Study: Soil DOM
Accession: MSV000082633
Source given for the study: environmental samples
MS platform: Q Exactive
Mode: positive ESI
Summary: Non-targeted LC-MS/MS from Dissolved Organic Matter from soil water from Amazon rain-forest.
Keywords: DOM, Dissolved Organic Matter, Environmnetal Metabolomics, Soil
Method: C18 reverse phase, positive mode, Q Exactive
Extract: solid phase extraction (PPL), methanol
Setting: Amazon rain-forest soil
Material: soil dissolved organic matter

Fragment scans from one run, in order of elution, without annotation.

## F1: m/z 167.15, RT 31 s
Mass  RA
84.959  100
102.970  26
120.980  14
143.996  7
167.154  61

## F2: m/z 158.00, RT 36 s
Mass  RA
75.935  9
78.997  10
93.945  4
97.007  46
106.991  52
116.961  15
125.002  100
134.972  19

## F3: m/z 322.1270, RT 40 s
Mass  RA
107.072  15
120.080  5
192.101  43
234.148  10
260.127  9
262.106  7
278.137  100
322.128  41

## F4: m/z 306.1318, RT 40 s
Mass  RA
107.073  5
120.080  2
146.096  2
174.091  2
176.106  6
200.143  2
202.085  14
218.153  4
220.096  8
244.132  4
262.142  29
288.125  2
306.132  100

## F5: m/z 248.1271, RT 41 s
Mass  RA
107.072  17
108.080  2
120.080  1
146.096  1
160.096  1
176.106  4
204.100  4
204.138  1
220.095  1
230.116  2
248.127  100

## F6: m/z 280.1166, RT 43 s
Mass  RA
107.073  3
120.080  1
122.059  1
136.075  2
150.091  1
162.091  1
176.106  1
190.122  1
192.101  2
193.060  1
194.080  1
218.115  2
218.153  1
220.094  1
234.111  17
235.106  1
236.127  1
248.128  1
262.073  1
262.103  3
262.145  2
280.117  100

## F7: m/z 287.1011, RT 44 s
Mass  RA
107.072  21
243.112  1
287.101  100

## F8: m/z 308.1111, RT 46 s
Mass  RA
107.072  11
162.091  100
246.111  49
262.106  5
264.122  12
290.140  5
308.112  88

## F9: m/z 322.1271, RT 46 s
Mass  RA
107.072  13
120.080  5
192.101  41
234.148  8
260.127  9
262.106  9
278.137  100
322.128  58

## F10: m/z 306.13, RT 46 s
Mass  RA
107.072  6
120.080  2
176.106  3
200.142  2
202.085  7
216.101  2
218.117  2
218.153  3
220.096  4
244.132  5
260.091  2
261.085  2
262.108  3
262.142  37
288.093  2
306.133  100

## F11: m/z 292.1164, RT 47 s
Mass  RA
107.073  7
120.080  2
122.060  2
123.067  3
146.096  1
146.117  3
174.127  1
176.106  1
186.127  2
202.122  3
204.138  3
230.116  9
232.096  2
246.111  3
248.127  20
260.126  2
264.124  2
274.079  1
274.109  3
274.144  1
292.117  100

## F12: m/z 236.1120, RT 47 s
Mass  RA
117.054  4
126.054  5
138.054  7
159.064  100
168.065  5
180.065  8
218.117  6

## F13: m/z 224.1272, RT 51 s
Mass  RA
164.070  17
182.080  37
206.115  2
224.127  100

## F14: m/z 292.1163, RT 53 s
Mass  RA
107.072  5
120.080  2
122.059  15
123.067  24
146.096  1
146.117  2
162.091  1
186.126  1
202.121  2
204.101  1
204.137  2
218.117  1
230.116  7
232.095  2
246.111  5
248.127  14
264.120  2
274.074  1
274.110  3
274.146  2
275.102  1
292.117  100

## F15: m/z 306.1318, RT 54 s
Mass  RA
107.072  10
146.096  4
200.142  7
218.153  13
244.132  12
262.142  94
288.124  4
306.131  100

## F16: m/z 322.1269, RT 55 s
Mass  RA
107.072  13
120.080  6
192.101  26
234.148  6
260.127  7
262.106  4
278.137  100
322.128  25

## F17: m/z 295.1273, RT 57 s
Mass  RA
84.081  2
151.050  2
151.086  2
152.069  1
193.097  2
195.075  3
215.080  1
231.112  1
233.091  5
233.127  3
235.108  2
249.123  3
251.101  16
251.140  1
259.069  1
259.106  4
263.104  1
277.081  4
277.117  16
277.154  3
278.102  1
295.129  100

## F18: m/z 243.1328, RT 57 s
Mass  RA
81.070  10
96.081  8
98.096  100
100.039  4
114.091  9
164.106  8
181.133  34
183.113  6
197.129  5
198.075  5
225.123  28
225.158  22
226.105  8
243.134  90

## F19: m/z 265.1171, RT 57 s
Mass  RA
102.055  7
176.070  1
182.902  3
188.091  1
201.101  2
203.080  2
203.117  3
205.097  1
205.133  4
219.077  1
219.112  3
220.061  2
220.096  2
221.091  1
221.131  2
229.098  1
237.087  1
247.069  2
247.107  13
247.143  2
248.091  1
265.119  100

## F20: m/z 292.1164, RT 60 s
Mass  RA
107.072  7
122.060  4
123.067  3
131.072  2
136.075  2
146.096  4
162.091  2
186.127  1
191.093  4
204.101  2
204.137  4
230.116  13
232.096  2
239.091  1
246.111  5
248.126  12
260.128  4
264.122  1
274.082  1
274.114  4
274.148  3
292.117  100

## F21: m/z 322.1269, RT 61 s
Mass  RA
107.072  15
120.080  4
192.101  39
234.148  9
260.127  8
278.137  100
322.128  26

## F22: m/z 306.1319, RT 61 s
Mass  RA
107.074  9
146.096  4
200.142  6
218.153  12
244.132  9
262.142  100
306.132  65

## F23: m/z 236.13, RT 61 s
Mass  RA
159.065  28
174.127  1
176.106  1
180.065  7
190.084  1
218.080  1
218.116  5
236.127  100

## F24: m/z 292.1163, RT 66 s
Mass  RA
107.073  8
120.080  2
122.059  3
123.067  4
136.075  2
146.096  2
162.091  3
174.127  3
186.127  2
191.094  1
202.122  2
204.137  6
230.116  14
232.096  2
246.110  5
247.107  3
248.126  14
260.128  2
274.083  1
274.115  3
274.147  2
292.117  100

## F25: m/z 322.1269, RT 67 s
Mass  RA
107.072  13
120.080  5
192.101  39
234.148  9
260.127  8
278.137  100
322.128  21

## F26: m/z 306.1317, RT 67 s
Mass  RA
107.072  7
146.095  3
200.143  4
202.085  3
218.153  9
244.131  6
262.142  61
288.093  3
288.121  4
289.117  3
306.132  100

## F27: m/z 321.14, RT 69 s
Mass  RA
107.073  1
138.054  1
146.096  4
147.099  8
190.084  1
191.091  5
192.096  5
233.136  7
257.128  1
259.142  1
261.122  1
275.105  1
275.137  3
276.123  1
277.125  20
277.155  2
289.082  1
289.117  1
303.097  5
303.133  7
303.164  1
321.144  100

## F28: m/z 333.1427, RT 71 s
Mass  RA
98.059  1
102.054  13
116.070  1
124.075  1
142.086  2
154.085  1
160.096  2
226.086  1
243.073  1
287.101  1
287.136  1
289.081  2
289.117  1
289.152  3
297.124  1
301.113  1
315.063  1
315.097  3
315.133  8
315.166  1
316.091  1
333.144  100

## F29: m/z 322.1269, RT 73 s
Mass  RA
107.072  15
120.080  4
192.101  61
234.148  13
260.127  9
278.137  100
322.127  23

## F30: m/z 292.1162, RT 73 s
Mass  RA
107.072  15
120.080  2
122.059  3
123.067  4
136.075  2
144.080  2
146.096  3
162.091  6
174.127  3
176.143  2
186.127  5
204.137  11
230.117  27
230.153  1
232.097  2
246.111  7
247.107  2
248.126  15
264.122  1
274.115  4
274.144  1
292.117  100

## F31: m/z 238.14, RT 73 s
Mass  RA
164.070  14
180.101  2
182.080  40
220.093  3
220.129  4
238.142  100

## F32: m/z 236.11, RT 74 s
Mass  RA
159.065  100
176.106  5
180.065  47
218.078  9
218.116  14

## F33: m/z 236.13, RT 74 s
Mass  RA
159.064  42
176.106  2
180.065  21
190.084  2
218.080  3
218.115  5
236.126  100

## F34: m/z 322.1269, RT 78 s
Mass  RA
107.072  15
192.101  68
234.148  15
260.127  10
278.137  100
322.127  16

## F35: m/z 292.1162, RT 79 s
Mass  RA
107.072  15
120.080  2
122.059  3
123.067  5
136.075  2
144.080  3
146.096  2
162.091  5
174.127  4
176.142  1
186.126  5
204.138  10
230.116  25
232.095  1
246.111  7
247.105  1
248.126  10
274.113  4
274.145  2
292.117  100

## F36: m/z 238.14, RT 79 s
Mass  RA
150.090  1
164.070  7
182.080  27
192.100  1
194.127  4
220.059  2
220.094  4
220.132  4
238.142  100

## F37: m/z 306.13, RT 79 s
Mass  RA
107.072  5
176.106  2
200.143  2
202.085  1
218.152  6
220.097  1
230.116  1
244.133  5
247.106  4
260.127  2
261.123  2
262.114  2
262.142  32
288.125  2
289.117  2
306.133  100

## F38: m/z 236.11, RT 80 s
Mass  RA
159.065  100
180.065  20
190.084  4
218.079  9
218.116  8

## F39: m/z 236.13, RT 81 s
Mass  RA
159.065  70
176.106  3
177.053  3
180.065  14
218.080  6
218.115  8
236.127  100

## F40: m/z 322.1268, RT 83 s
Mass  RA
107.072  14
192.101  66
234.148  14
260.127  9
278.137  100
322.127  14

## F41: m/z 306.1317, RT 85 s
Mass  RA
107.073  3
120.080  2
122.059  3
176.106  2
200.142  1
202.085  2
218.153  3
220.096  1
230.116  3
244.133  3
260.127  1
261.084  1
262.142  29
288.123  5
289.119  1
306.133  100

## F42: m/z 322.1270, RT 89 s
Mass  RA
107.072  15
192.101  65
234.148  13
260.127  9
278.137  100
322.128  22

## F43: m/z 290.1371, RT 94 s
Mass  RA
107.073  8
120.080  5
122.060  1
167.069  1
177.054  1
188.106  2
216.101  13
226.123  1
228.137  1
230.118  1
232.097  1
246.147  1
248.899  1
254.116  1
255.084  1
260.091  12
262.142  1
266.910  1
272.101  1
272.127  2
273.094  1
290.138  100

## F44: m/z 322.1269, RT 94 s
Mass  RA
107.072  15
192.101  57
234.148  12
260.127  10
276.122  5
278.137  100
322.128  38

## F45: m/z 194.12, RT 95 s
Mass  RA
107.048  3
135.043  45
149.059  5
176.070  3
176.106  3
194.116  100

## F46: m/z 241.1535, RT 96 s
Mass  RA
93.069  2
96.080  5
110.060  26
111.044  19
114.091  30
125.059  2
128.069  3
139.075  2
140.070  2
153.053  2
177.053  2
178.085  2
181.047  2
182.082  2
194.116  6
196.094  3
206.116  22
223.108  4
223.143  42
224.126  7
226.073  3
241.153  100

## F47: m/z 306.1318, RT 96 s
Mass  RA
107.073  5
122.059  1
146.095  3
176.106  3
200.143  3
202.085  4
218.153  4
220.096  3
230.117  3
244.132  4
262.142  37
288.093  2
288.122  5
288.158  3
306.133  100

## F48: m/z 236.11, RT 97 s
Mass  RA
159.064  100
218.080  8
218.115  10

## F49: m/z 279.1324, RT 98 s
Mass  RA
107.073  2
108.076  2
149.023  3
174.090  1
233.129  1
235.150  7
261.087  2
261.123  7
261.159  1
279.135  100

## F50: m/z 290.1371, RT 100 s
Mass  RA
107.072  9
120.080  3
188.106  2
216.101  21
228.137  1
244.133  1
246.149  2
255.082  1
260.090  19
272.096  1
272.127  2
290.138  100

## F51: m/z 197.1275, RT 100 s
Mass  RA
81.070  31
100.039  100
180.101  56
197.127  56

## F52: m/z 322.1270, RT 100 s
Mass  RA
107.072  16
120.080  5
192.101  52
234.148  12
260.127  9
276.122  9
278.137  100
322.128  52

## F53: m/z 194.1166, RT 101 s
Mass  RA
107.049  3
135.043  41
149.059  4
176.033  2
176.070  3
176.106  2
194.116  100

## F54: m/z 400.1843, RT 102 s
Mass  RA
201.091  3
262.130  69
262.157  3
263.137  8
273.074  3
319.117  7
337.091  4
337.128  3
347.113  3
365.083  13
365.125  3
382.178  4
383.099  9
400.189  100

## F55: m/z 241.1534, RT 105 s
Mass  RA
83.049  2
96.080  8
110.060  25
111.043  23
113.107  2
114.091  29
122.059  4
127.049  2
128.070  2
152.070  2
153.054  2
178.121  5
181.048  2
181.096  2
188.105  2
194.116  5
195.112  5
206.117  29
223.106  5
223.143  41
224.127  11
241.153  100

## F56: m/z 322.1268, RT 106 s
Mass  RA
107.073  14
120.080  5
192.101  50
234.148  11
260.126  13
276.122  11
278.137  100
322.128  60

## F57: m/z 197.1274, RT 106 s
Mass  RA
81.070  30
100.039  100
180.101  50
197.127  44

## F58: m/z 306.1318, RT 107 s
Mass  RA
107.072  5
120.080  1
122.060  1
131.072  1
146.096  1
176.106  3
202.085  6
218.154  1
220.096  4
230.116  2
244.096  1
244.133  3
253.070  1
260.128  1
261.087  1
261.124  1
262.114  1
262.142  18
271.081  1
288.093  2
288.124  4
306.133  100

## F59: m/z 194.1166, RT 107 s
Mass  RA
91.054  2
107.049  4
135.043  39
149.059  4
176.069  3
176.106  3
194.117  100

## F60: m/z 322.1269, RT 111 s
Mass  RA
107.072  17
108.080  6
120.080  5
192.101  59
202.086  5
234.148  12
260.126  11
276.121  14
278.137  100
322.128  65
